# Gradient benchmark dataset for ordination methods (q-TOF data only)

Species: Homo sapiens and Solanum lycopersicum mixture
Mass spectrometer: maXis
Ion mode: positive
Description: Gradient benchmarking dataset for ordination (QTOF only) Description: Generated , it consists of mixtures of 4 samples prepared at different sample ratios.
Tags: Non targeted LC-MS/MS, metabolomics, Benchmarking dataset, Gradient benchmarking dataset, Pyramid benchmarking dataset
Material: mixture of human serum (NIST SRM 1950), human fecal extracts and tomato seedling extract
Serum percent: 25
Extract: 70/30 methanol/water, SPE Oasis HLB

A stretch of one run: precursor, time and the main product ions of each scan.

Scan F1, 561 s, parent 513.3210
m/e  height
95.085  5
104.106  10
111.115  4
155.012  6
184.071  18
341.304  100
342.309  21
510.389  4
511.385  6

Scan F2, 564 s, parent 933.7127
m/e  height
337.205  8
355.215  30
356.219  6
373.226  9
635.455  100
636.459  37
637.462  8

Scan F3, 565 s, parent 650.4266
m/e  height
215.057  13
271.083  12
295.099  7
313.110  6
332.143  11
334.157  13
350.153  29
351.157  8
352.172  9
353.177  20
355.180  9
369.192  8
370.190  17
371.188  100
372.190  22
373.188  34
384.159  9
650.423  7

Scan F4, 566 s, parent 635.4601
m/e  height
321.240  5
337.206  29
338.206  5
355.214  100
356.217  18
373.226  30
374.229  4
635.453  14

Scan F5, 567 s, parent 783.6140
m/e  height
321.277  6
483.341  4
484.352  45
485.358  100
486.363  27
487.366  5

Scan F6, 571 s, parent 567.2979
m/e  height
135.121  3
149.041  3
271.141  3
302.054  3
311.136  3
311.294  3
339.303  3
356.224  4
479.239  4
508.284  3
509.288  4
565.369  6
567.297  100

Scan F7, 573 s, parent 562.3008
m/e  height
149.135  7
165.089  8
237.022  7
302.054  7
310.124  8
330.125  8
335.209  8
429.167  6
440.245  8
480.270  9
481.271  7
482.275  8
497.273  6
498.277  100
499.289  25
512.257  8
516.288  19
560.359  7

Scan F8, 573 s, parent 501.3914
m/e  height
145.099  3
177.084  5
179.021  4
203.070  6
217.196  3
283.127  4
321.276  8
351.218  4
355.225  4
483.342  8
484.347  3
486.339  5
499.339  17
499.377  10
501.388  100

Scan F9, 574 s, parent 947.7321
m/e  height
484.352  75
485.359  100
486.363  32
487.366  4

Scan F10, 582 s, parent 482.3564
m/e  height
137.091  5
165.092  100
166.095  20
186.067  5
203.106  4
205.125  6
251.163  5
321.275  96
322.280  23
443.347  4
482.360  5

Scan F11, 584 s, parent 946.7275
m/e  height
321.274  6
483.347  6
484.352  100
485.358  81
486.361  21

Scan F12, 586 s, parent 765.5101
m/e  height
133.101  7
137.057  12
147.115  7
165.084  6
184.075  8
293.203  7
309.127  6
316.148  7
343.174  5
622.413  84
623.414  33
640.420  100
641.429  34
642.426  6
725.912  7
747.497  45
748.497  13
765.502  56

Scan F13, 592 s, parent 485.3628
m/e  height
165.094  3
187.075  2
321.276  27
322.279  8
483.368  2
485.360  100

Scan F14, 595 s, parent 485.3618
m/e  height
187.035  5
321.275  46
322.278  10
323.281  2
483.345  3
485.359  100

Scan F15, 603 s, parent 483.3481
m/e  height
79.057  5
111.083  4
151.078  7
179.073  5
249.994  4
299.200  6
311.190  15
314.135  5
319.260  63
320.261  7
321.274  20
329.174  5
329.204  25
443.248  6
461.252  8
481.325  6
481.371  12
483.343  100

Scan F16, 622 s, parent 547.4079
m/e  height
293.178  23
294.181  5
311.189  100
312.191  18
329.200  26
330.201  4

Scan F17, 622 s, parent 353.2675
m/e  height
130.999  49
132.994  18
143.001  23
149.010  28
153.021  30
157.016  23
167.012  20
167.037  17
170.994  39
174.989  86
176.985  27
181.051  25
184.988  18
185.012  54
189.005  100
191.000  32
199.025  43
203.020  38

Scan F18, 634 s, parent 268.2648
m/e  height
81.070  4
86.100  5
96.060  5
123.118  5
142.117  4
156.142  9
210.922  10
246.085  4
268.262  100

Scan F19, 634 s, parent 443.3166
m/e  height
109.100  6
137.095  5
149.095  26
159.118  6
165.091  100
166.094  7
177.089  6
179.070  6
191.105  7
203.106  14
204.111  5
205.122  5
217.125  4
443.318  5

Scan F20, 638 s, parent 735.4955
m/e  height
123.038  5
162.021  3
165.091  19
179.047  17
184.073  4
189.033  11
233.055  5
243.036  3
275.110  4
295.151  3
308.092  19
367.186  3
413.196  4
556.407  3
605.401  10
625.380  3
677.482  4
735.487  100

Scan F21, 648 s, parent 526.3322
m/e  height
95.082  6
135.078  12
135.120  6
137.096  11
164.078  11
165.090  100
166.074  6
177.088  9
184.069  8
205.098  6
205.121  27
206.123  5
235.162  5
235.234  5
428.363  18
429.369  9
446.390  5
526.337  5

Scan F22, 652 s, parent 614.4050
m/e  height
196.985  6
225.037  6
242.053  6
256.073  7
264.079  6
275.074  14
277.087  21
278.096  18
281.086  6
292.112  9
295.100  32
296.101  10
332.143  22
333.148  9
334.158  100
335.163  51
337.165  18
352.174  7

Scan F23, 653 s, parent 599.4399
m/e  height
319.194  42
320.200  8
337.204  100
338.208  19
355.213  5

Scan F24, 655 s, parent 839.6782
m/e  height
151.078  7
197.085  4
379.282  99
380.285  18
381.175  7
381.303  8
399.201  5
445.328  4
471.345  12
481.371  8
483.379  100
484.378  36
485.359  21
825.466  4

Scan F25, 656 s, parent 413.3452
m/e  height
109.099  11
149.096  56
150.100  17
151.075  100
152.080  9
163.109  11
165.093  23
174.106  9
175.111  10
177.093  20
189.088  15
189.126  38
190.096  8
191.108  49
203.141  15
205.121  40
217.127  8
219.136  8

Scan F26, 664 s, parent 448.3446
m/e  height
123.045  12
136.075  36
137.074  6
137.097  7
147.041  6
165.055  37
165.091  100
166.095  18
182.079  16

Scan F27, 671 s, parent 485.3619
m/e  height
137.060  4
165.093  6
321.275  90
322.281  17
372.259  4
453.366  8
483.340  22
483.379  69
485.358  100

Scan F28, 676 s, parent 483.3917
m/e  height
85.019  38
144.104  22
165.095  26
171.010  23
173.098  26
189.128  26
190.126  26
192.072  24
207.109  24
223.093  33
255.230  74
256.259  66
321.276  57
399.333  22
481.326  44
481.365  100

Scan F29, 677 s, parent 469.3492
m/e  height
126.966  5
132.073  5
146.060  10
159.090  10
165.090  7
173.131  6
185.006  6
188.070  100
189.068  7
201.159  6
205.093  6
209.076  10
226.057  6
235.036  6
265.086  6
467.315  7
469.345  5

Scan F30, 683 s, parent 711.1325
m/e  height
123.043  5
184.082  6
239.124  5
269.000  8
281.135  6
293.212  7
411.108  6
511.326  6
693.110  6
709.526  7
711.123  100

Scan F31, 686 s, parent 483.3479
m/e  height
93.070  3
102.094  4
171.080  4
195.081  3
228.230  24
229.236  7
246.245  4
255.231  4
256.267  5
283.260  24
284.263  6
313.198  4
321.267  6
465.264  4
465.327  24
466.334  7
481.359  17
483.346  100

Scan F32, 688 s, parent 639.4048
m/e  height
177.089  7
181.080  3
261.139  3
311.164  4
339.193  6
340.238  3
341.207  4
529.320  6
547.344  15
548.351  8
565.334  4
566.321  3
621.389  15
622.398  7
623.403  4
637.131  5
637.405  3
639.401  100

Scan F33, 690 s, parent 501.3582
m/e  height
137.058  5
229.198  4
288.989  4
351.231  4
358.961  4
461.326  4
483.342  9
498.309  6
499.258  7
499.336  11
499.371  8
499.432  6
501.356  100

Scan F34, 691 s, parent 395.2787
m/e  height
116.984  21
131.000  23
143.000  19
148.964  21
158.995  17
170.995  36
173.009  29
174.990  100
176.986  23
177.003  29
181.052  24
184.987  18
185.011  35
187.005  21
187.023  21
189.004  78
191.001  22
203.019  20

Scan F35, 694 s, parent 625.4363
m/e  height
477.989  6
540.006  14
541.007  4
558.018  5
622.028  100
623.032  34

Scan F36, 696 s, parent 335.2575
m/e  height
92.060  4
145.012  3
151.153  3
158.994  3
175.001  3
203.103  3
269.078  3
294.285  3
295.186  5
313.203  7
331.210  10
333.214  3
335.253  100

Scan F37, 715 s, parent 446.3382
m/e  height
135.078  7
149.095  38
150.067  16
151.076  100
152.080  12
165.090  36
177.090  20
189.130  7
191.107  59
192.108  10
195.065  13
205.120  12
209.081  10
223.098  13
231.138  8
237.110  10
400.337  7
446.341  13

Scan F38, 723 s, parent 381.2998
m/e  height
131.002  38
142.999  33
155.016  18
157.016  25
170.994  30
171.031  24
174.988  58
176.983  35
181.053  35
184.990  23
185.010  49
189.006  100
191.001  44
199.001  20
199.025  40
201.021  25
203.022  28
213.042  23

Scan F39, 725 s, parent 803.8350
m/e  height
134.097  9
135.105  10
147.077  15
184.073  28
217.116  7
244.130  100
284.195  9
295.155  7
315.167  7
316.169  7
341.161  7
440.282  9
444.274  6
485.364  9
486.363  8
703.408  8
704.417  9
801.550  7

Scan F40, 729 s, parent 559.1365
m/e  height
165.091  3
171.033  2
223.066  5
224.060  4
225.058  6
226.055  3
279.163  2
283.123  2
287.008  4
299.060  3
300.064  2
301.062  3
302.054  3
355.067  4
356.070  3
357.078  3
557.400  2
559.133  100

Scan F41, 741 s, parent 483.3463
m/e  height
109.067  5
111.113  6
187.070  13
228.236  5
283.257  4
319.256  14
353.127  4
371.238  6
481.367  46
483.343  100

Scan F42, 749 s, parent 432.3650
m/e  height
137.060  6
150.066  20
151.075  100
152.082  20
164.081  4
175.076  6
177.088  9
189.092  5
191.106  35
192.110  8
205.122  4
414.348  47
415.350  14

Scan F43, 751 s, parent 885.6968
m/e  height
305.279  4
454.341  100
455.345  37
456.348  7
885.696  10

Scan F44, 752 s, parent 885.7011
m/e  height
454.341  100
455.347  39
456.352  5
885.691  15

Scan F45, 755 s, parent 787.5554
m/e  height
124.999  6
184.073  100
185.078  8
186.077  5
312.284  5
313.294  5
413.266  5
455.343  6
524.504  46
525.505  29
526.518  6
785.149  8
785.537  7
787.551  31

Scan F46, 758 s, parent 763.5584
m/e  height
147.112  5
184.074  88
185.071  5
194.125  5
245.167  6
309.256  76
310.263  9
320.247  6
337.252  26
338.255  9
355.262  100
356.267  19
357.277  26
358.285  9
373.272  32
391.237  5
391.282  6

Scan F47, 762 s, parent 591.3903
m/e  height
109.103  6
145.100  6
204.048  23
206.064  100
207.065  10
208.065  5
218.064  6
279.228  5
307.077  38
470.343  72
471.346  21
472.348  8
573.381  7
574.364  6
588.548  15
589.386  6
589.443  12
589.577  5

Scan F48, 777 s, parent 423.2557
m/e  height
131.000  24
142.999  19
145.016  21
148.960  23
167.035  31
170.996  24
173.011  36
174.990  67
176.987  39
177.004  24
181.054  23
185.012  24
189.006  100
190.998  35
195.069  21
199.028  20
203.024  24
213.041  22

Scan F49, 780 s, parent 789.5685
m/e  height
123.042  1
184.073  15
195.173  1
239.133  1
241.193  1
279.111  1
293.132  1
339.270  1
347.187  1
353.190  1
358.266  1
397.269  5
415.282  3
416.297  1
771.556  4
772.549  1
787.551  4
789.562  100

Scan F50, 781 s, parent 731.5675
m/e  height
107.084  6
147.117  5
161.131  8
163.146  6
184.073  57
195.140  9
213.166  5
229.194  5
247.169  8
261.184  5
263.207  4
275.203  6
339.267  11
351.218  5
356.260  5
357.279  100
358.283  26
729.500  5

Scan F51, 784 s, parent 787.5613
m/e  height
184.072  100
185.079  11
395.261  8
397.275  5
415.282  6

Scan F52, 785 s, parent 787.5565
m/e  height
124.999  2
184.072  48
185.069  2
201.165  2
395.256  9
396.259  3
787.549  100

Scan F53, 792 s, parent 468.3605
m/e  height
140.984  2
160.073  3
165.088  3
186.065  21
187.076  4
204.073  3
305.277  9
306.287  7
468.358  100

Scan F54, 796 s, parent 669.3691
m/e  height
131.073  4
286.022  17
287.037  4
288.026  8
306.228  5
306.279  100
307.283  18
318.051  14
336.323  8
346.080  9
364.092  14
366.090  5
496.470  5
669.365  10

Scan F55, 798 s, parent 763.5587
m/e  height
147.117  5
184.072  100
185.073  16
186.079  5
207.142  4
215.170  5
309.253  26
310.259  7
337.255  15
338.250  9
355.262  77
356.269  16
357.278  8
373.276  12
640.469  5
727.535  5
729.533  5
746.550  5

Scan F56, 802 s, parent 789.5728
m/e  height
184.039  5
184.073  83
185.082  9
212.128  5
397.269  5
413.271  12
414.273  7
787.420  6
787.548  100
789.564  87

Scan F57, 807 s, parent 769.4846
m/e  height
137.134  5
161.131  8
184.072  16
221.153  5
243.205  5
342.277  13
355.261  5
356.271  5
357.278  48
358.281  19
360.285  5
373.267  6
491.263  24
492.265  7
507.689  11
519.301  9
641.463  5
769.488  100

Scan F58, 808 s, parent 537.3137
m/e  height
93.063  5
166.167  4
197.076  5
256.263  100
274.277  6
282.280  22
283.262  68
284.293  48
302.312  9
306.138  5
311.294  80
322.327  5
535.268  11
537.309  79

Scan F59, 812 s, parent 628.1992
m/e  height
167.055  8
223.063  71
224.072  10
225.043  39
267.000  12
281.048  12
285.012  62
286.006  12
287.005  8
299.062  56
300.063  20
341.016  10
355.069  100
356.071  43
357.065  18
358.068  8
359.027  32
371.104  23

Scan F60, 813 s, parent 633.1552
m/e  height
167.058  3
223.063  6
224.066  3
225.047  6
227.043  4
285.010  5
286.009  6
287.011  5
299.063  5
300.058  5
301.058  7
355.071  3
356.072  4
357.070  10
358.068  4
359.030  3
361.027  4
633.151  100

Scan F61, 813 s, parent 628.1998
m/e  height
167.055  11
223.064  59
224.063  14
225.043  36
226.042  11
266.999  12
281.049  11
285.009  56
286.010  17
299.061  56
300.060  14
301.056  8
355.070  100
356.071  34
357.067  21
359.029  30
360.026  10
371.102  17

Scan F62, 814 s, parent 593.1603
m/e  height
142.938  100
149.049  15
167.053  28
221.082  10
225.049  10
239.097  42
281.050  18
285.008  89
286.012  31
287.007  17
299.061  58
300.060  17
301.065  13
344.972  14
355.069  69
356.069  30
357.069  11
418.996  22

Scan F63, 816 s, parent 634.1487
m/e  height
223.063  10
225.054  5
226.040  6
228.030  6
256.123  5
257.218  5
287.005  11
300.055  7
337.159  6
357.065  14
358.071  5
359.053  6
361.029  7
373.104  6
631.480  6
634.151  100

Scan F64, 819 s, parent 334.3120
m/e  height
95.050  5
98.058  11
124.076  10
152.105  7
218.873  5
229.147  4
236.880  5
243.890  4
258.864  5
334.310  100

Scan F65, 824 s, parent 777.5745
m/e  height
143.001  4
146.974  6
209.089  6
222.061  5
242.191  4
329.152  5
335.212  7
342.276  20
343.285  11
346.159  5
355.068  11
431.082  4
465.251  6
575.382  4
622.026  5
775.461  5
777.570  100

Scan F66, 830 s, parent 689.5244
m/e  height
97.103  5
149.139  6
163.145  5
195.005  9
220.066  4
220.143  5
264.269  17
265.271  5
282.285  5
574.484  6
575.504  5
686.445  7
687.468  5
687.532  7
689.515  100

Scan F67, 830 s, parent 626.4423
m/e  height
476.997  4
541.010  12
542.005  4
559.027  7
608.429  10
609.432  7
622.933  5
623.032  100
624.036  34
626.438  7

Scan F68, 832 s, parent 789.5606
m/e  height
184.073  94
232.176  4
352.949  4
415.279  6
619.507  4
789.563  100

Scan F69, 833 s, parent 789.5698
m/e  height
135.043  1
184.072  16
186.076  1
267.122  1
279.119  1
357.281  1
358.276  1
359.289  1
397.272  4
411.190  1
415.285  6
416.283  1
417.295  1
466.331  1
787.589  1
789.565  100

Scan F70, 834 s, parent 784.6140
m/e  height
184.073  83
185.077  7
247.166  5
339.267  6
357.278  100
358.283  29
713.551  6

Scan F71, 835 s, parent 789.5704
m/e  height
184.072  5
357.278  1
358.276  1
397.273  4
398.278  1
415.280  5
416.287  1
433.295  1
789.563  100

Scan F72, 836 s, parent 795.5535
m/e  height
107.085  11
163.150  10
184.074  17
342.286  16
357.279  100
358.280  39
359.279  8
375.285  8
399.284  10
411.194  7
413.204  9
429.195  9
431.207  14
433.200  7
538.523  15
791.572  23
792.576  30
793.560  9

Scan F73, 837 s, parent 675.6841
m/e  height
95.086  13
111.083  8
121.100  10
177.164  8
184.072  100
184.169  8
185.077  13
226.218  8
237.115  8
240.230  9
247.172  8
303.296  14
321.312  22
322.319  11
338.343  78
339.341  13
340.345  8
504.480  9

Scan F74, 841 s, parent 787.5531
m/e  height
125.000  4
146.982  5
184.073  100
185.075  9
357.199  5
357.271  9
358.277  8
397.271  8
413.256  7
785.186  6
785.548  5
787.549  85
